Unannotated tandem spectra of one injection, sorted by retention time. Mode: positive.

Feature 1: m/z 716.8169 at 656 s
* 409.2656,6
* 424.2714,6
* 438.2878,6
* 447.2900,6
* 453.2922,6
* 482.3118,6
* 505.3300,6
* 511.3321,7
* 679.4522,6
* 716.8185,100

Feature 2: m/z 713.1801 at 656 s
* 117.0943,99
* 424.2694,93
* 438.2866,81
* 447.2906,100
* 453.2900,90
* 482.3140,80
* 505.3324,75
* 621.4117,80
* 679.4565,96
* 709.4639,82

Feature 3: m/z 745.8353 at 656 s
* 117.0947,6
* 175.1356,6
* 447.2901,6
* 467.3028,6
* 468.2994,6
* 497.3223,6
* 621.4130,5
* 679.4543,5
* 737.4971,7
* 745.8338,100

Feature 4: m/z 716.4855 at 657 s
* 117.0945,4
* 424.2729,5
* 438.2878,5
* 447.2918,5
* 453.2935,5
* 482.3138,4
* 505.3330,4
* 679.4576,5
* 709.4676,4
* 716.4861,100

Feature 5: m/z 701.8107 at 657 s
* 117.0947,7
* 175.1365,6
* 447.2899,6
* 460.2998,6
* 467.3070,6
* 505.3321,6
* 621.4158,6
* 679.4565,6
* 682.1279,6
* 701.8107,100

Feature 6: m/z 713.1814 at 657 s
* 117.0946,100
* 424.2743,75
* 438.2887,75
* 447.2926,81
* 453.2923,76
* 482.3144,94
* 505.3326,72
* 621.4149,80
* 679.4569,93
* 709.4664,77

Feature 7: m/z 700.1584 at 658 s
* 117.0948,58
* 433.2766,55
* 505.3343,50
* 563.3733,42
* 621.4144,45
* 665.4418,44
* 679.4557,41
* 696.8044,56
* 697.1396,100
* 697.4738,66

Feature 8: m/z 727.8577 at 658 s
* 117.0943,66
* 175.1359,52
* 447.2924,58
* 475.3081,64
* 505.3316,57
* 563.3747,63
* 701.8107,95
* 702.1436,65
* 725.4853,100
* 725.8195,58

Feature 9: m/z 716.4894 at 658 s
* 117.0955,5
* 389.2524,5
* 424.2754,5
* 438.2898,4
* 447.2941,5
* 453.2938,5
* 482.3150,5
* 563.3752,4
* 679.4611,5
* 716.4891,100

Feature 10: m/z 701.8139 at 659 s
* 117.0955,6
* 409.2683,5
* 431.2823,5
* 433.2792,5
* 438.2920,6
* 447.2948,6
* 460.3020,6
* 621.4178,5
* 679.4601,6
* 701.8142,100

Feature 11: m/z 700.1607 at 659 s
* 117.0951,96
* 175.1361,86
* 431.2831,79
* 433.2800,89
* 438.2894,85
* 447.2942,100
* 505.3347,86
* 563.3770,75
* 665.4451,76
* 679.4577,81

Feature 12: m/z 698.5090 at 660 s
* 117.0949,88
* 389.2530,82
* 431.2802,93
* 433.2799,81
* 438.2894,90
* 447.2927,90
* 460.3038,100
* 505.3342,82
* 621.4191,87
* 679.4597,92

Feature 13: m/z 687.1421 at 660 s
* 409.2713,10
* 438.2906,9
* 447.2953,10
* 467.3118,8
* 505.3370,8
* 621.4207,9
* 667.4578,14
* 667.7916,13
* 679.4616,11
* 687.1412,100

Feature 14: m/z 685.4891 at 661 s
* 447.2946,27
* 505.3370,24
* 621.4213,20
* 667.4578,23
* 679.4631,23
* 682.1343,55
* 682.2064,20
* 682.4669,100
* 682.8024,52
* 683.1390,22

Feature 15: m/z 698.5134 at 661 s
* 117.0959,93
* 402.2625,80
* 431.2829,94
* 433.2780,85
* 447.2959,99
* 460.3046,100
* 489.3224,82
* 505.3359,79
* 621.4220,84
* 679.4619,78

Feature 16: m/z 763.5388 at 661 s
* 99.0855,53
* 117.0957,100
* 175.1380,85
* 410.2607,52
* 468.3014,56
* 497.3232,55
* 737.5037,51
* 760.1841,97
* 760.5157,92
* 760.8522,65

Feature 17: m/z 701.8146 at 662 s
* 409.2696,5
* 431.2816,6
* 438.2902,5
* 447.2948,5
* 460.3041,5
* 489.3222,5
* 505.3364,4
* 665.4467,5
* 679.4610,5
* 701.8149,100

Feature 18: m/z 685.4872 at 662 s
* 389.2536,43
* 438.2908,45
* 447.2953,59
* 505.3366,49
* 563.3778,44
* 621.4180,49
* 679.4628,56
* 682.1310,46
* 682.4641,100
* 682.8009,46

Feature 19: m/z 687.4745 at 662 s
* 389.2528,12
* 409.2702,12
* 438.2895,15
* 447.2928,14
* 467.3116,13
* 496.3330,11
* 505.3356,11
* 621.4198,13
* 679.4622,14
* 687.4736,100

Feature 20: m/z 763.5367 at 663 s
* 99.0850,69
* 115.0801,58
* 117.0952,100
* 175.1364,86
* 233.1782,59
* 505.3354,59
* 526.3436,55
* 737.5034,57
* 760.1794,74
* 760.5135,58

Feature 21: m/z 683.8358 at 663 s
* 389.2531,74
* 409.2700,74
* 438.2901,93
* 447.2941,100
* 467.3112,67
* 505.3357,80
* 563.3773,67
* 621.4202,66
* 679.4617,85
* 682.1326,82

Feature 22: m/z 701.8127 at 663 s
* 117.0948,6
* 431.2810,5
* 433.2779,5
* 438.2887,4
* 447.2935,6
* 460.3019,5
* 489.3214,4
* 505.3336,4
* 679.4589,5
* 701.8129,100

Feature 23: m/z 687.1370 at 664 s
* 389.2523,6
* 409.2671,8
* 438.2896,9
* 447.2933,8
* 467.3097,8
* 505.3343,8
* 563.3755,7
* 621.4185,8
* 679.4595,9
* 687.1376,100

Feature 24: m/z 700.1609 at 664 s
* 117.0953,96
* 175.1362,76
* 389.2515,72
* 431.2794,72
* 433.2783,70
* 447.2928,100
* 505.3344,75
* 621.4187,78
* 679.4595,86
* 696.9628,77

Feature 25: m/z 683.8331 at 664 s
* 389.2513,84
* 409.2689,78
* 438.2892,97
* 447.2929,99
* 467.3103,83
* 496.3308,71
* 505.3340,100
* 563.3755,80
* 621.4188,87
* 679.4595,96

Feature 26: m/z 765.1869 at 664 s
* 117.0953,4
* 175.1353,5
* 439.2792,5
* 447.2934,4
* 497.3206,5
* 526.3418,4
* 563.3771,4
* 679.4561,4
* 737.4980,4
* 765.1862,100

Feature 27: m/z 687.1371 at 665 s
* 389.2525,7
* 409.2685,7
* 438.2890,8
* 447.2940,9
* 467.3096,8
* 496.3311,7
* 505.3350,7
* 621.4166,8
* 679.4590,9
* 687.1381,100

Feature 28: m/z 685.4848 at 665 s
* 389.2521,68
* 409.2690,71
* 438.2892,72
* 447.2932,100
* 467.3102,70
* 496.3309,66
* 505.3346,86
* 563.3769,74
* 621.4186,77
* 679.4597,95

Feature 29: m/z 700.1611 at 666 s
* 117.0959,80
* 402.2600,75
* 431.2801,79
* 433.2785,78
* 447.2945,93
* 460.3033,78
* 505.3357,79
* 665.4453,81
* 679.4591,90
* 696.9605,100

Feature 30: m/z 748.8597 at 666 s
* 117.0950,100
* 175.1364,76
* 446.2853,61
* 447.2949,61
* 505.3356,65
* 563.3754,55
* 621.4171,56
* 679.4614,69
* 737.4990,67
* 745.8393,65

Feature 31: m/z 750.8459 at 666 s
* 117.0944,7
* 417.2652,7
* 438.2887,6
* 446.2870,7
* 447.2925,7
* 475.3076,6
* 504.3267,6
* 505.3337,6
* 533.3499,6
* 750.8467,100

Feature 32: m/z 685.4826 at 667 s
* 389.2501,71
* 409.2665,66
* 438.2880,77
* 447.2915,94
* 467.3083,74
* 496.3290,62
* 505.3334,90
* 563.3745,79
* 621.4153,88
* 679.4560,100

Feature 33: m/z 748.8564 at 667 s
* 117.0948,100
* 175.1370,66
* 438.2867,57
* 447.2893,76
* 475.3066,64
* 504.3266,60
* 505.3316,69
* 621.4180,59
* 679.4570,55
* 737.4985,73

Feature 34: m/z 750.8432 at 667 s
* 117.0943,6
* 417.2643,5
* 438.2864,6
* 446.2854,7
* 447.2917,6
* 475.3064,6
* 504.3265,6
* 505.3324,6
* 679.4583,6
* 750.8436,100

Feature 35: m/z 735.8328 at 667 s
* 117.0959,6
* 424.2709,7
* 438.2888,6
* 453.2920,6
* 467.3062,5
* 482.3119,7
* 511.3330,5
* 621.4149,5
* 687.1345,6
* 735.8330,100

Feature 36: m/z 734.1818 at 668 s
* 117.0950,86
* 175.1357,57
* 447.2929,57
* 453.2922,57
* 505.3339,54
* 686.7999,57
* 687.1340,73
* 730.8305,74
* 731.1636,100
* 731.4939,65

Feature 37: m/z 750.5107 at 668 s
* 117.0957,5
* 438.2903,4
* 447.2910,5
* 467.3093,4
* 475.3048,5
* 504.3279,4
* 505.3327,4
* 621.4190,4
* 737.5019,4
* 750.5120,100

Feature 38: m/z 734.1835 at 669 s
* 117.0948,100
* 419.2603,67
* 447.2933,87
* 482.3142,66
* 505.3380,74
* 540.3557,64
* 621.4150,70
* 730.8321,65
* 731.1610,92
* 731.4999,66

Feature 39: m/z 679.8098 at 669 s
* 117.0953,76
* 389.2515,73
* 409.2680,63
* 438.2887,66
* 447.2932,100
* 467.3088,53
* 496.3314,50
* 505.3363,72
* 563.3760,72
* 621.4165,71

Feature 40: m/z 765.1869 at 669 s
* 117.0944,5
* 175.1365,4
* 389.2500,4
* 409.2667,4
* 439.2800,4
* 447.2896,5
* 467.3110,4
* 468.3016,5
* 737.4973,5
* 765.1865,100

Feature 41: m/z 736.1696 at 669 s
* 117.0949,7
* 389.2495,6
* 409.2673,7
* 424.2724,8
* 438.2881,7
* 447.2951,6
* 453.2952,7
* 482.3141,6
* 679.4597,6
* 736.1706,100

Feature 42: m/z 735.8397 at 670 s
* 117.0957,7
* 409.2705,5
* 424.2769,5
* 438.2922,6
* 447.2989,5
* 467.3126,5
* 482.3180,5
* 679.4653,5
* 687.1412,5
* 735.8412,100

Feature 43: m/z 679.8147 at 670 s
* 117.0954,76
* 175.1376,57
* 389.2542,71
* 409.2719,57
* 438.2934,61
* 447.2962,100
* 467.3152,52
* 505.3375,77
* 563.3805,72
* 621.4221,74

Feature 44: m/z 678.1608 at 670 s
* 117.0962,51
* 175.1383,45
* 389.2563,44
* 409.2718,43
* 447.2962,60
* 467.3129,45
* 505.3382,52
* 674.7051,100
* 674.9560,93
* 675.2058,63

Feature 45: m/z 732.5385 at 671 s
* 117.0963,88
* 409.2717,74
* 419.2633,81
* 424.2783,77
* 438.2933,78
* 453.2964,100
* 482.3177,75
* 511.3411,73
* 563.3800,67
* 679.4628,76

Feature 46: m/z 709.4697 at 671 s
* 686.8080,84
* 687.1425,100
* 687.4770,67
* 687.8108,29
* 688.1481,13
* 706.1550,26
* 706.4897,31
* 706.8209,15
* 707.4775,16
* 707.7253,14

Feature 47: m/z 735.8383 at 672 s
* 117.0954,5
* 395.2545,4
* 419.2635,4
* 424.2754,6
* 438.2889,5
* 447.2962,5
* 453.2963,5
* 482.3185,5
* 505.3367,5
* 735.8395,100

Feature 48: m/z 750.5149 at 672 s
* 117.0954,4
* 175.1365,5
* 417.2678,4
* 446.2873,6
* 447.2951,4
* 475.3086,4
* 505.3369,5
* 533.3526,4
* 563.3800,5
* 750.5154,100

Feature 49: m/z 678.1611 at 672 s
* 117.0955,37
* 175.1366,29
* 409.2699,32
* 438.2909,40
* 447.2958,37
* 467.3120,32
* 505.3344,36
* 674.7014,96
* 674.9531,100
* 675.2031,63

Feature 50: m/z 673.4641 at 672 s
* 99.0854,56
* 117.0956,83
* 175.1378,87
* 447.2943,73
* 505.3373,70
* 563.3742,72
* 670.4517,100
* 670.9520,67
* 671.1995,69
* 671.4539,62

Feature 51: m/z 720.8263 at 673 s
* 117.0949,8
* 431.2806,8
* 438.2902,6
* 447.2936,7
* 467.3085,8
* 489.3224,8
* 679.4604,7
* 701.4785,7
* 701.8155,8
* 720.8260,100

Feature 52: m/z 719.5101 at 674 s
* 117.0953,49
* 175.1361,40
* 447.2947,39
* 505.3342,53
* 621.4204,39
* 679.4641,41
* 716.1547,77
* 716.4893,100
* 716.8233,73
* 717.1551,37

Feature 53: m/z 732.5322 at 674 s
* 117.0948,94
* 175.1356,77
* 409.2699,89
* 447.2943,79
* 453.2950,100
* 467.3098,77
* 482.3178,77
* 496.3323,88
* 511.3362,84
* 679.4591,84

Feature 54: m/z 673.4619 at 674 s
* 117.0955,85
* 175.1375,93
* 389.2500,61
* 505.3342,80
* 563.3716,65
* 621.4187,65
* 669.9480,75
* 670.4518,100
* 670.9461,73
* 671.4491,60

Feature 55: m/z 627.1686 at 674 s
* 226.9530,9
* 409.2700,8
* 438.2917,7
* 447.2911,7
* 460.3017,5
* 467.3113,6
* 496.3332,7
* 505.3281,9
* 621.4020,5
* 627.1700,100

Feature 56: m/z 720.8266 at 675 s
* 117.0952,8
* 402.2596,7
* 431.2811,6
* 433.2776,7
* 438.2876,7
* 447.2940,7
* 460.3017,6
* 467.3100,7
* 505.3326,6
* 720.8261,100

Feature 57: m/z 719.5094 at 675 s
* 117.0954,95
* 175.1363,75
* 409.2684,65
* 460.3034,68
* 489.3231,67
* 505.3349,68
* 679.4585,68
* 716.1544,76
* 716.4889,100
* 716.8243,71

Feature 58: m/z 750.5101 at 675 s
* 99.0854,4
* 117.0944,4
* 438.2891,5
* 447.2961,6
* 467.3075,4
* 475.3065,5
* 504.3286,5
* 533.3480,6
* 563.3768,5
* 750.5107,100

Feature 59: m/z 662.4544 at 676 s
* 117.0942,91
* 175.1362,65
* 389.2504,62
* 438.2875,70
* 496.3285,66
* 505.3296,61
* 563.3770,80
* 659.9385,79
* 660.1841,90
* 660.4359,100

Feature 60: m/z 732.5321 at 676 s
* 117.0953,93
* 395.2539,83
* 424.2731,82
* 447.2943,81
* 453.2931,87
* 467.3120,92
* 482.3163,100
* 496.3324,81
* 505.3371,76
* 679.4580,86

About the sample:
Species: Mus musculus
Acquired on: impact
Infection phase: post
Health: healthy
Method: LC-MS C18 positive ESI, maXis Impact
Material: feces
Extract: 50% methanol
Treatment: uninfected control
Time: day 7 post-infection
Latitude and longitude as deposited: 32.84 N, 117.26 W
Accession: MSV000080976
